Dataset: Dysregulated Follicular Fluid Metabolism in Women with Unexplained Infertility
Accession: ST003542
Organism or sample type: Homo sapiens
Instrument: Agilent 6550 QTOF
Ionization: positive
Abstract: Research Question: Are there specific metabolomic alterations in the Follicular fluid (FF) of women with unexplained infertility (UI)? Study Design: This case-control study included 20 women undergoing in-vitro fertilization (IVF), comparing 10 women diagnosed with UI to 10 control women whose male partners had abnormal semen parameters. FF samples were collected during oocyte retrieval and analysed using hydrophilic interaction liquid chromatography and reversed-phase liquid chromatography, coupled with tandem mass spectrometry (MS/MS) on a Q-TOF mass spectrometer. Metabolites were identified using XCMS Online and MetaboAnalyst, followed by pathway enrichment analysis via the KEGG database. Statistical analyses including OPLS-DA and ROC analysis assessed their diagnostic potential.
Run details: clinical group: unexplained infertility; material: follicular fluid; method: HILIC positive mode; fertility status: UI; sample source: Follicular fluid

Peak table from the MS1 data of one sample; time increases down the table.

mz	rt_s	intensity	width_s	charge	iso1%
184.142	19	1.8e3	43	-	-
282.153	28	1.8e3	30	-	-
296.168	28	1.8e3	43	-	-
590.457	28	1.7e3	34	-	-
228.150	33	2.1e3	26	-	-
123.054	37	1.8e3	26	-	-
221.019	37	1.5e3	29	-	-
349.212	42	1.7e3	38	-	-
311.214	46	2.0e3	20	-	-
122.070	46	2.0e3	38	-	-
139.085	50	1.6e3	43	-	-
776.565	61	5.6e3	10	-	-
747.522	61	5.4e3	21	-	-
672.522	61	5.4e3	22	-	-
550.485	61	4.3e3	13	-	-
857.745	61	3.4e3	32	-	-
628.379	64	6.0e3	11	-	-
527.396	64	5.2e3	17	-	-
630.611	64	5.1e3	14	-	-
616.458	64	4.6e3	21	-	-
632.627	64	4.1e3	11	-	-
386.235	67	5.3e3	11	-	-
352.315	67	5.0e3	20	-	-
860.605	72	4.6e3	12	-	-
902.693	75	2.4e3	13	-	-
844.516	80	3.8e3	15	-	-
849.549	80	3.7e3	12	-	-
826.652	80	2.8e3	16	-	-
283.173	82	4.4e3	46	-	-
300.199	82	2.4e3	13	-	-
523.466	82	2.3e3	13	-	-
860.761	82	2.3e3	15	-	-
831.626	85	5.3e3	17	-	-
125.106	85	4.7e3	25	-	-
803.598	85	3.4e3	15	-	-
777.570	85	3.3e3	15	-	-
302.194	85	3.3e3	44	-	-
907.760	85	3.0e3	42	-	-
883.758	85	2.7e3	17	-	-
106.085	85	2.6e3	28	-	-
412.256	85	2.6e3	31	-	-
888.788	85	2.5e3	33	-	-
341.221	85	2.4e3	40	-	-
929.823	85	2.4e3	20	-	-
779.595	88	6.1e3	17	-	-
839.688	88	4.9e3	28	-	-
849.619	88	4.9e3	28	-	-
268.260	88	4.1e3	18	-	-
371.323	88	3.9e3	21	-	-
952.820	88	2.2e3	24	-	-
851.633	90	6.5e3	28	-	-
240.229	90	4.9e3	39	-	-
208.152	90	4.5e3	17	-	-
897.627	90	3.5e3	28	-	-
862.775	90	2.5e3	24	-	-
853.650	90	2.3e3	12	-	-
142.122	95	4.2e3	47	-	-
824.759	95	3.9e3	53	-	-
679.504	95	3.6e3	12	-	-
739.507	95	3.1e3	18	-	-
697.518	95	3.1e3	28	-	-
396.306	95	2.9e3	16	-	-
146.116	95	2.5e3	13	-	-
822.745	97	5.9e3	51	-	-
343.292	97	5.3e3	37	-	-
147.090	97	4.1e3	13	-	-
372.307	97	3.1e3	25	-	-
446.241	97	2.8e3	20	-	-
169.133	97	2.4e3	15	-	-
894.693	97	2.4e3	51	-	-
869.691	97	2.3e3	31	-	-
221.168	100	4.6e3	18	-	-
123.115	100	3.8e3	23	-	-
132.100	100	3.7e3	31	-	-
157.143	100	3.6e3	40	-	-
836.759	100	2.4e3	40	-	-
533.397	100	2.3e3	77	-	-
100.111	104	5.1e3	38	-	-
794.712	104	2.9e3	40	-	-
143.080	104	2.8e3	56	-	-
175.147	104	2.6e3	25	-	-
243.208	104	2.4e3	27	-	-
834.745	104	2.2e3	28	-	-
889.790	104	2.0e3	18	-	-
344.310	104	2.0e3	25	-	-
172.168	106	5.5e3	25	-	-
161.133	106	4.5e3	46	-	-
905.744	106	4.2e3	42	1	60
714.608	106	3.4e3	22	-	-
371.295	106	2.6e3	32	-	-
344.277	110	4.1e3	31	-	-
853.713	110	4.1e3	41	-	-
147.115	110	3.7e3	27	-	-
309.235	110	3.5e3	41	-	-
917.816	110	3.2e3	27	-	-
135.009	110	3.2e3	31	-	-
127.104	110	2.8e3	24	-	-
262.069	110	2.6e3	19	-	-
851.697	110	2.6e3	34	-	-
243.285	110	2.3e3	48	-	-
